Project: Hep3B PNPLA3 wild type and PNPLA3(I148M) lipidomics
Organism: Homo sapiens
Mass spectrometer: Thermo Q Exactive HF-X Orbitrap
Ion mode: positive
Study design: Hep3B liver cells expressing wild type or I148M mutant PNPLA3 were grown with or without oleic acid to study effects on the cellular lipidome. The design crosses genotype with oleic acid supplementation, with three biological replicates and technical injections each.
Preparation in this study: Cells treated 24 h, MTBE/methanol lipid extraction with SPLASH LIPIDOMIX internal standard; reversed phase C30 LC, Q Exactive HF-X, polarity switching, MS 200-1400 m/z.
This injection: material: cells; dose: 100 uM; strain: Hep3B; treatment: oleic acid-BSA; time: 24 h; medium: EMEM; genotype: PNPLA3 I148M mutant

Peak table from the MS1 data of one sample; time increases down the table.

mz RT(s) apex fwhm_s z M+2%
889.499 447 1.2e6 6 1 19
747.678 447 1.1e6 21 1 -
760.692 448 6.4e5 17 1 -
745.657 449 6.3e6 23 1 -
564.402 453 6.1e5 7 1 -
606.449 454 8.7e5 14 1 9
673.528 455 1.5e6 16 1 11
774.564 458 1.0e6 13 1 -
810.528 460 7.0e5 13 1 18
860.544 463 9.7e5 6 1 -
886.559 470 6.7e5 6 1 12
836.544 472 1.6e6 7 1 17
337.274 472 6.4e5 8 1 -
366.373 481 6.1e5 8 1 -
661.528 487 1.1e6 13 1 8
798.564 495 8.6e5 21 1 -
385.274 495 6.8e5 7 1 -
722.533 495 6.7e5 12 1 -
862.560 495 5.5e5 8 1 20
886.559 495 1.1e6 6 1 17
812.544 500 6.8e5 7 1 15
774.564 502 8.6e5 34 1 -
824.580 502 6.0e5 29 1 -
776.579 503 1.9e6 15 1 11
719.570 503 1.3e6 14 1 -
818.590 503 5.8e5 22 1 -
748.547 506 7.0e5 37 1 -
687.544 508 9.4e5 21 1 11
752.522 510 1.9e6 15 - -
850.251 511 1.2e6 6 1 66
996.647 511 6.4e5 6 1 18
753.526 513 9.3e5 14 - -
429.373 514 1.9e6 7 - -
430.380 514 1.7e6 8 1 8
469.365 514 1.2e6 7 1 8
271.152 514 7.5e5 164 - -
717.554 514 1.9e6 11 1 -
448.391 514 9.3e5 8 1 -
679.575 516 1.2e6 25 - -
680.578 522 5.9e5 25 - -
